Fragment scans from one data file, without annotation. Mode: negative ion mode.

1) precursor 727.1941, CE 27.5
59.0125:329 71.0126:228 85.0282:583 87.0075:999 95.0126:259 97.0281:387 113.0232:190 115.0028:137 127.0390:140 139.0028:165 157.0131:142 175.0239:509 199.0244:317 217.0352:193

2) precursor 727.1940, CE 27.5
59.0125:340 71.0125:184 73.0283:151 85.0283:692 87.0075:999 95.0125:197 97.0283:256 113.0234:263 127.0389:139 139.0030:139 175.0240:470 199.0242:365 217.0352:220 303.0721:165

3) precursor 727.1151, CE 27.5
63.0227:109 83.0126:61 107.0127:172 125.0234:175 151.0027:304 169.0134:351 178.9978:999 205.0501:102 233.0451:296 259.0245:71 287.0209:65 313.0564:102 395.0409:234 709.1044:213

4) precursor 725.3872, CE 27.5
78.9578:999 96.9683:84 152.9949:440 171.1018:61 209.1178:402 211.1332:108 229.1435:82 329.2320:143 363.1208:67 395.1478:65 465.2232:132 693.3615:307 694.3633:51 725.3876:313

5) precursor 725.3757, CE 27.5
59.0125:116 69.0333:20 71.0126:21 101.0233:19 167.1069:28 179.1432:32 195.1384:95 197.1178:54 205.1229:96 223.1336:999 224.1367:60 235.0823:29 253.0931:55 459.2241:131

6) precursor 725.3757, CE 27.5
59.0125:140 101.0230:37 167.1069:33 179.1430:42 195.1387:108 197.1177:364 205.1228:104 223.1335:999 224.1367:61 235.0816:40 253.0929:84 291.1971:38 309.2070:87 459.2232:121

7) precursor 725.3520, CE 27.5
59.0126:999 71.0125:218 78.9577:192 85.0284:186 96.9589:186 101.0233:146 113.0236:176 125.0233:241 163.1119:104 209.1177:693 211.1336:566 227.1293:166 249.0622:119 515.1406:116

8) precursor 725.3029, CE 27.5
59.0124:28 71.0124:29 75.0073:23 78.9576:23 85.0283:21 87.0074:14 99.0076:14 113.0230:41 301.2172:999 302.2201:94 379.0874:44 681.3125:173 682.3206:26

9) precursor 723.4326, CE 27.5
59.0125:56 71.0126:46 83.0490:38 89.0231:25 101.0232:35 163.1117:35 165.1278:22 209.1177:875 210.1211:56 227.1283:106 235.0819:61 253.0928:108 277.2171:999 278.2205:89

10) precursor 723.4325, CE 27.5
59.0125:49 71.0125:35 83.0490:35 89.0232:20 101.0232:28 163.1118:28 165.1281:19 209.1177:796 210.1213:48 227.1282:87 235.0821:52 253.0927:87 277.2172:999 278.2209:105

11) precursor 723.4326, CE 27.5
59.0126:37 71.0125:39 83.0490:42 89.0233:20 101.0233:23 163.1121:31 165.1276:26 209.1177:999 210.1211:53 227.1285:102 235.0819:27 253.0928:90 277.2172:713 278.2208:64

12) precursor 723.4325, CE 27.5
59.0125:29 71.0125:23 83.0489:45 89.0233:20 101.0234:18 113.0234:12 163.1121:37 165.1277:17 209.1177:999 210.1210:57 227.1284:105 253.0927:72 277.2172:462 278.2209:44

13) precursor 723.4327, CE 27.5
59.0125:62 71.0126:42 183.1384:73 195.1382:42 209.1177:765 210.1212:53 211.1334:999 212.1368:64 227.1288:76 235.0823:45 253.0927:177 277.2172:377 293.2122:539 294.2153:46

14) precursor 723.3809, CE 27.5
59.0125:324 71.0125:257 75.0076:157 85.0282:204 89.0231:98 101.0232:86 113.0231:196 125.0234:243 169.0134:110 201.1126:261 209.1177:999 227.1294:132 253.0928:73 723.3840:322

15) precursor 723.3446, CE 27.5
59.0125:751 71.0125:706 78.9578:999 85.0284:275 89.0232:490 101.0233:430 113.0234:322 125.0232:279 152.9949:420 209.1177:865 245.1910:327 289.1807:938 307.1914:573 691.3470:333

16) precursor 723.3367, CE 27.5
59.0125:260 61.9870:301 71.0126:204 78.9577:680 152.9950:353 171.1016:292 197.1180:416 207.1006:286 209.1178:999 211.1333:397 289.1802:205 293.2131:229 309.2074:412 313.1780:325

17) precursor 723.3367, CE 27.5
59.0126:449 61.9871:232 71.0126:386 78.9577:251 85.0282:311 125.0233:450 171.1021:235 201.1124:532 209.1181:681 211.1331:293 223.1331:999 227.1281:195 253.0933:271 459.2242:304

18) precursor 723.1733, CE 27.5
57.0333:152 59.0125:123 109.0285:135 125.0235:999 137.0234:199 161.0236:242 175.0391:119 269.0457:383 284.0687:202 289.0718:374 299.0924:326 407.0774:834 677.4959:252 679.1876:173

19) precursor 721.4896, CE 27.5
59.0125:999 78.9578:45 91.0389:21 152.9946:24 195.1380:19 221.1537:11 277.2174:22 291.1970:34 293.2125:11 295.2277:206 309.2070:112 310.2097:14 587.4315:26

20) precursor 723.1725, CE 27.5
57.0332:143 109.0283:114 125.0234:999 137.0235:170 161.0235:258 175.0392:99 177.0186:117 255.0300:92 271.0612:92 287.0559:90 289.0720:383 407.0771:705 451.1030:150 577.1351:114

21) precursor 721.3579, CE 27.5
59.0125:280 61.9870:216 71.0125:286 78.9577:251 125.0231:193 152.9953:154 207.1020:145 209.0784:164 209.1180:999 211.1338:468 277.2180:154 291.1973:169 293.2113:383 311.2210:160

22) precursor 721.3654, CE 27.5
59.0125:999 71.0125:196 85.0284:120 95.0130:50 99.0076:57 101.0233:104 113.0233:75 125.0234:97 169.0136:102 263.1508:130 305.1615:68 677.4957:64 678.5015:85 685.4011:55

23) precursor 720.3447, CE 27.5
61.9870:999 209.1173:15 211.1335:13

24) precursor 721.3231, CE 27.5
59.0124:29 78.9578:32 125.0232:39 165.0548:58 243.0654:34 257.0813:26 315.1236:29 495.2027:82 507.2014:110 525.2142:75 539.2277:32 569.2581:37 675.2800:32 721.3227:999

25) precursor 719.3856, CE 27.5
59.0125:52 61.9870:54 71.0125:37 83.0489:47 101.0232:39 163.1119:57 165.1277:31 209.1177:999 210.1208:56 213.1489:33 227.1285:105 253.0929:143 273.1707:866 274.1747:52

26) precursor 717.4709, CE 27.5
78.9578:339 110.9843:243 129.0910:47 167.0107:84 171.1020:72 197.1170:107 199.1332:46 211.1335:177 255.2327:999 256.2363:82 293.2112:126 311.2227:988 423.2534:98 717.4712:493

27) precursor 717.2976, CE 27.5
57.0334:70 59.0125:369 71.0126:288 75.0075:263 85.0283:310 87.0076:87 89.0232:75 99.0076:90 113.0234:254 123.0441:79 125.0235:132 167.0343:224 673.3074:999 674.3112:175

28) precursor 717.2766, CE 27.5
125.0235:60 137.0235:154 151.0028:241 165.0186:206 166.0263:662 180.0423:111 181.0499:773 195.0656:119 225.0764:97 387.1082:161 402.1308:64 417.1555:999 418.1593:111 595.2175:64

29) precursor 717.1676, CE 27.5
125.0234:312 130.0413:144 131.0492:739 146.0361:95 149.0598:893 151.0027:89 153.0186:96 175.0029:168 178.9977:120 179.0708:161 191.0346:81 193.0134:999 301.0350:146 319.0461:130

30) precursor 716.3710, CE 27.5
61.9870:999 71.0128:10 82.9530:10 255.2330:13 256.2363:13 399.1393:13

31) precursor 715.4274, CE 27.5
59.0126:112 71.0126:155 72.9919:63 75.0075:192 85.0283:200 87.0076:69 96.9589:97 99.0076:106 113.0234:230 209.1177:306 255.2328:696 256.2368:50 505.2996:50 715.4274:999

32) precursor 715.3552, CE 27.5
59.0125:46 61.9870:43 71.0125:27 78.9579:28 125.0964:38 171.1019:40 201.1129:84 202.1150:42 209.1178:999 210.1207:66 227.1297:80 235.0818:34 253.0921:83 293.2113:26

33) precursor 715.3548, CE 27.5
59.0124:52 61.9870:33 71.0125:20 83.0494:21 101.0234:28 125.0234:23 171.1022:32 201.1127:66 202.1167:27 209.1177:999 210.1210:38 227.1281:60 235.0825:46 253.0913:69

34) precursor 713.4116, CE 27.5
59.0125:165 71.0126:194 75.0075:251 85.0283:216 99.0075:177 113.0235:211 165.0917:154 181.1224:107 207.1019:275 209.0819:301 225.1128:259 255.2329:855 256.2359:92 713.4119:999

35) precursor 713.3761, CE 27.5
59.0125:180 71.0126:31 101.0236:34 183.1385:69 195.1382:77 205.1225:68 211.1334:999 212.1372:55 223.1335:732 224.1366:39 235.0821:42 253.0927:70 447.2233:66 459.2231:86

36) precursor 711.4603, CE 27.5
69.9294:57 78.9578:999 96.9684:107 152.9949:580 195.1381:57 277.2173:89 279.2328:464 280.2352:61 295.2277:338 415.2254:154 431.2195:320 433.2336:43 449.2289:82 711.4604:202

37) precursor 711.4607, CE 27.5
57.0334:80 78.9578:999 96.9679:79 140.8855:72 152.9947:435 265.8129:87 277.2186:94 279.2327:207 281.2480:278 295.2299:158 431.2184:132 449.2300:112 711.4529:105

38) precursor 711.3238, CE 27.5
59.0125:53 71.0131:61 78.9578:169 96.9589:51 101.0231:67 113.0232:27 119.0344:55 152.9953:61 169.0143:26 211.1338:25 301.2172:999 302.2188:94 327.2184:38 667.3385:32

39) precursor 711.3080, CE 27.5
57.0332:45 59.0125:189 71.0125:285 72.9918:54 75.0074:266 83.0123:31 85.0282:299 87.0076:69 89.0231:68 95.0124:39 99.0076:77 101.0232:58 113.0233:254 711.3080:999

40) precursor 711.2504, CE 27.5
59.0125:937 134.0363:436 137.0232:95 137.0963:180 149.0599:155 178.0264:300 179.1069:85 181.0862:196 193.0500:999 197.1177:366 223.0962:94 241.1079:266 487.1468:158 711.2509:883

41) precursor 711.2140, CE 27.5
59.0125:999 71.0125:89 73.0282:30 85.0282:43 101.0231:81 113.0230:38 125.0234:17 151.0032:15 161.0447:44 269.1028:126 300.0285:18 301.0367:22 311.1139:21 505.0991:19

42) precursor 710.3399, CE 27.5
61.9870:681 78.9579:21 81.0334:35 123.0808:27 125.0237:61 125.0600:27 165.0913:290 209.0814:999 210.0844:47 223.0966:16 233.0817:223 251.0929:50 647.3430:166 648.3476:40

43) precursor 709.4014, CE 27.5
57.0333:61 59.0125:361 71.0126:215 72.9917:53 75.0075:282 83.0126:45 85.0283:281 87.0075:91 95.0124:55 99.0077:96 101.0233:71 113.0233:262 209.1180:44 709.4024:999

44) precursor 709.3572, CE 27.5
59.0125:230 71.0125:94 78.9578:76 109.0649:70 171.1016:104 183.1382:132 199.0969:423 207.1029:145 209.1179:68 211.1334:999 225.1127:131 253.0922:109 435.1855:73 655.3328:92

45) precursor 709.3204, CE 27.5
59.0125:181 71.0126:144 85.0284:85 89.0235:103 96.9591:78 101.0233:67 113.0236:110 125.0234:121 171.1020:204 209.1178:999 227.1286:313 253.0925:101 311.2234:66 709.3298:122

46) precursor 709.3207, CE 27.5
59.0126:999 61.9870:147 71.0127:265 78.9578:212 101.0233:119 171.1026:156 183.1387:565 197.1178:579 199.0973:364 207.1022:241 209.1171:424 211.1335:914 253.0939:169 293.2118:362

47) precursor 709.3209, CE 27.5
59.0125:999 71.0126:154 78.9578:383 152.9951:187 171.1018:168 183.1376:187 197.1177:966 199.0974:321 207.1022:161 209.1174:217 211.1336:445 225.1131:173 253.0925:238 293.2123:506

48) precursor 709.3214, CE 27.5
59.0126:234 78.9578:168 152.9949:83 171.1021:93 183.1388:161 199.0969:427 207.1019:139 209.1175:127 211.1334:999 225.1127:148 235.0821:79 253.0925:147 637.3236:80 655.3347:81

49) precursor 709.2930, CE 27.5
57.0333:51 59.0125:236 71.0125:270 72.9918:56 75.0075:290 85.0283:281 87.0077:74 89.0231:102 99.0074:71 101.0232:69 113.0233:227 125.0234:81 169.0133:46 709.2925:999

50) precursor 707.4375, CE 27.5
59.0125:37 71.0126:25 78.9577:78 152.9952:76 183.1388:57 211.1334:999 212.1371:50 225.1132:36 253.0929:69 277.2173:624 278.2207:62 447.2244:26 453.1519:43 471.1670:32

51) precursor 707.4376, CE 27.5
59.0125:41 60.9917:26 78.9577:37 88.9868:168 152.9947:37 183.1386:50 207.1020:21 211.1334:999 212.1370:51 225.1131:23 253.0929:65 277.2173:595 278.2203:48 447.2235:19

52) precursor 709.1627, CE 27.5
59.0126:260 71.0126:265 72.9919:133 75.0075:314 85.0283:212 99.0077:144 113.0234:226 125.0235:196 227.0350:122 255.0299:999 270.0536:659 271.0611:156 285.0770:558 665.1743:496

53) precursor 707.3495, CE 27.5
59.0125:300 61.9870:122 71.0126:273 85.0282:73 89.0233:286 101.0232:231 111.0806:117 113.0234:107 119.0339:94 125.0236:100 291.1966:999 292.2004:75 397.1333:149 415.1464:120

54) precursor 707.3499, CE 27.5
59.0125:223 71.0125:199 89.0231:142 101.0231:131 111.0802:105 119.0339:62 125.0233:59 197.1176:542 211.1329:85 291.1971:165 309.2070:999 310.2105:64 397.1357:175 415.1457:295

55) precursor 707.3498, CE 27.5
59.0125:382 71.0126:329 78.9578:182 85.0283:97 89.0232:272 101.0233:236 111.0805:116 119.0339:87 125.0235:99 152.9946:87 291.1966:999 292.2003:87 397.1336:122 415.1460:128

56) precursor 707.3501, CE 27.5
59.0126:308 71.0125:245 89.0232:210 101.0232:158 111.0805:182 113.0233:86 169.1225:71 197.1177:756 211.1334:76 291.1964:161 309.2072:999 310.2110:86 397.1354:254 415.1456:341

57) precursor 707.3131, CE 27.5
55.0176:13 59.0125:999 71.0126:106 73.0281:31 83.0128:16 85.0282:54 89.0232:31 99.0074:21 101.0233:101 113.0234:43 153.0914:21 161.0447:35 235.1184:159 277.1295:78

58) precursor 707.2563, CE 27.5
59.0126:189 71.0126:39 72.9918:65 99.0077:23 113.0232:24 119.0492:999 120.0523:34 163.0393:587 223.1336:59 267.1235:35 439.1250:23 457.1353:596 458.1375:47 707.2538:252

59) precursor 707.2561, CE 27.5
59.0126:149 71.0124:39 72.9919:58 85.0284:31 99.0075:31 119.0492:999 120.0524:31 125.0232:33 163.0392:628 223.1333:50 267.1232:29 457.1352:665 458.1375:62 707.2541:267

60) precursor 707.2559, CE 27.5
59.0125:153 71.0125:43 72.9918:56 99.0074:32 119.0492:999 120.0524:42 125.0235:28 145.0287:27 163.0392:584 223.1342:41 267.1233:28 457.1349:620 458.1372:54 707.2532:222

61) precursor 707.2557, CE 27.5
59.0125:561 71.0125:134 72.9918:155 85.0283:121 113.0234:192 119.0492:778 145.0288:129 163.0391:561 183.1018:164 267.0719:229 283.1702:217 413.1093:315 457.1352:299 707.2557:999

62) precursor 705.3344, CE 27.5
59.0125:526 71.0126:468 87.0076:103 89.0232:398 101.0232:348 113.0232:163 119.0340:129 125.0234:139 209.1178:369 245.1905:184 289.1809:762 307.1915:999 397.1351:387 415.1455:382

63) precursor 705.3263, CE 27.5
59.0124:53 61.9871:253 71.0125:127 83.0490:47 171.1011:54 209.1176:999 211.1319:51 223.1336:508 227.1289:216 253.0930:101 445.2099:64 459.2224:67 651.3383:50 705.3209:216

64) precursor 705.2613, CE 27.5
59.0125:130 71.0125:199 75.0073:91 85.0282:147 96.9586:95 111.0077:170 113.9946:103 125.0236:143 128.0104:86 156.0056:999 174.0162:530 245.0928:117 643.2611:756 705.2551:96

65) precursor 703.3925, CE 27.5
59.0125:436 72.9917:44 119.0493:64 125.0231:24 147.0443:999 148.0475:48 165.0549:891 166.0582:33 169.0136:22 207.0658:536 208.0693:28 341.0657:11

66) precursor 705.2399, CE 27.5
57.0332:58 65.0020:58 125.0234:258 151.0030:145 153.0184:128 165.0185:90 169.0137:81 175.0028:154 178.9978:189 191.0350:67 193.0136:999 257.0432:53 301.0352:201 319.0457:129

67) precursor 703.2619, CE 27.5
120.0809:630 122.0601:516 237.1028:81 251.1189:135 265.1346:196 266.1416:103 267.1138:101 267.1498:138 388.2032:320 432.1926:999 433.1967:184 492.2144:101 555.2612:844 556.2639:161

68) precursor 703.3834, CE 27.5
78.9577:732 83.0486:398 83.0654:325 152.9952:462 201.1129:907 202.1153:392 209.1165:507 255.2325:938 256.2365:999 257.2406:414 281.2488:516 283.2587:512 473.2361:397

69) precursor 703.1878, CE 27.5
85.0284:102 95.0127:97 123.0078:217 124.0157:339 125.0235:490 137.0234:78 149.9950:451 150.0314:107 165.0550:91 166.9981:116 168.0056:726 169.0136:145 175.0392:121 703.1866:999

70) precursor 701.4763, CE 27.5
59.0126:311 78.9579:524 110.9838:197 141.0160:90 152.9952:154 164.9399:91 174.9331:92 195.1380:128 208.9309:223 255.2327:901 277.2171:135 295.2280:999 423.2500:102 701.4705:264

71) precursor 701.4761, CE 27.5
60.8973:56 78.9578:276 110.9843:130 138.9419:60 167.0093:89 195.1383:187 255.2328:789 256.2347:79 277.2176:153 295.2278:999 296.2297:145 423.2541:93 459.6717:62 701.4758:220

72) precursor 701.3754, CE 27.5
59.0125:74 71.0124:17 78.9578:20 101.0237:16 171.1014:32 172.1057:13 183.1385:57 193.1229:18 209.1178:10 211.1334:999 212.1367:53 235.0821:15 253.0927:37 447.2234:62

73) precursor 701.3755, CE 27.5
59.0125:122 61.9870:125 169.1226:83 171.1017:119 195.1378:98 197.1178:91 205.1229:86 209.1177:999 223.1334:868 227.1279:184 253.0935:124 459.2228:113 545.2604:296 669.3115:104

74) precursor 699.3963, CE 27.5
59.0126:63 71.0125:54 89.0232:53 97.0646:51 125.0962:284 171.1018:999 187.0969:192 197.1178:227 211.1337:49 253.0925:138 291.1967:118 309.2072:305 423.1885:51 699.3947:233

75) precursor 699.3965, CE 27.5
59.0125:74 97.0645:41 101.0234:45 111.0807:44 125.0962:318 171.1018:999 172.1055:54 187.0968:229 197.1178:252 253.0928:132 291.1965:128 309.2069:328 423.1884:50 699.3949:301

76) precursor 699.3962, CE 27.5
59.0125:34 71.0126:31 101.0233:30 111.0805:37 127.1119:22 171.1019:999 172.1053:32 197.1177:194 211.1333:36 235.0823:43 253.0927:109 291.1967:144 309.2072:286 310.2105:23

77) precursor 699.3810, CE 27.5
57.0333:61 59.0125:146 71.0125:241 72.9919:54 73.0281:44 75.0074:239 85.0282:301 87.0074:77 95.0125:40 99.0075:78 101.0231:69 113.0233:246 125.0233:81 699.3797:999

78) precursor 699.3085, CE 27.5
59.0125:999 71.0126:151 73.0282:43 75.0075:82 85.0283:150 87.0074:29 89.0232:30 99.0077:45 101.0233:111 113.0235:115 125.0233:46 161.0445:29 263.1496:147 305.1597:47

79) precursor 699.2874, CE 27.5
57.0332:46 59.0125:360 71.0126:271 72.9917:47 73.0282:46 75.0075:315 85.0283:325 87.0076:81 89.0233:65 99.0077:95 101.0232:78 113.0234:299 175.0246:46 699.2867:999

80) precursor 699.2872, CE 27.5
57.0334:73 59.0126:426 71.0126:292 72.9920:81 75.0075:353 85.0283:320 87.0074:100 89.0232:88 99.0075:118 101.0232:76 113.0234:336 125.0236:143 655.2977:999 656.3005:193

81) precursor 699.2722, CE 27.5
59.0125:667 71.0126:343 75.0075:154 85.0283:339 87.0075:82 89.0233:138 99.0076:96 113.0234:247 191.0196:87 209.1179:114 249.0613:145 267.0716:123 519.2085:395 699.2721:999

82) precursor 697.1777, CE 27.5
59.0125:999 121.0285:26 171.1019:28 209.0440:11 289.1827:12

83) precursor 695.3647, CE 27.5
59.0126:31 78.9578:28 81.0332:56 123.0801:18 125.0238:42 125.0595:49 152.9945:18 165.0913:285 183.1383:23 209.0814:999 210.0846:40 233.0814:181 251.0923:45 695.3649:69

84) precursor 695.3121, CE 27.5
59.0125:999 60.0160:10 78.9578:131 205.1594:11 695.3115:444

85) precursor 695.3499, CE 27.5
59.0125:932 71.0126:696 85.0282:195 89.0232:959 101.0233:330 113.0234:365 119.0338:290 125.0235:215 127.0754:493 179.0555:423 251.0923:839 307.1398:661 413.1452:999 533.1868:195

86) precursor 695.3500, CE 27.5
57.0333:52 59.0126:156 71.0126:241 72.9918:59 75.0075:252 85.0283:326 87.0076:85 99.0077:83 101.0232:66 113.0234:256 166.0265:63 181.0500:72 417.1566:67 695.3503:999

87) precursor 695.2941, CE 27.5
59.0125:539 71.0125:185 94.0287:326 122.0600:179 301.1193:308 307.1084:326 319.1300:791 351.0991:387 506.1925:237 538.2202:518 545.2403:193 587.2497:475 631.2415:563 663.2672:999

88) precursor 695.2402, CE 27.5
59.0125:76 125.0235:207 165.0911:61 167.0341:178 179.1068:81 209.0815:105 251.0924:847 252.0960:63 275.0923:127 281.1033:100 413.1452:999 414.1490:112 443.1555:115 533.1869:196

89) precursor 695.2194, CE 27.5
59.0125:273 71.0126:342 72.9919:170 75.0075:519 85.0283:386 99.0076:231 113.0234:381 125.0234:188 269.0818:480 285.0768:458 300.1006:291 301.1079:265 315.1241:720 695.2195:999

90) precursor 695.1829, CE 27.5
59.0126:35 71.0127:30 101.0233:25 107.0127:343 108.0210:39 123.0079:56 125.0234:735 148.0520:177 152.0107:76 163.0757:105 169.0134:999 609.1849:36 651.1931:626 652.1948:118

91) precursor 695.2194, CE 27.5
59.0125:208 71.0126:246 75.0076:382 85.0283:259 99.0077:184 113.0234:306 125.0235:201 269.0820:581 270.0539:212 285.0771:571 300.1003:336 301.1076:132 315.1241:999 695.2205:898

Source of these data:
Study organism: Indigofera bungeana
Instrument: Q Exactive
Title: Reference metabolome of Indigofera bungeana, several tissues, redundant spectra removed
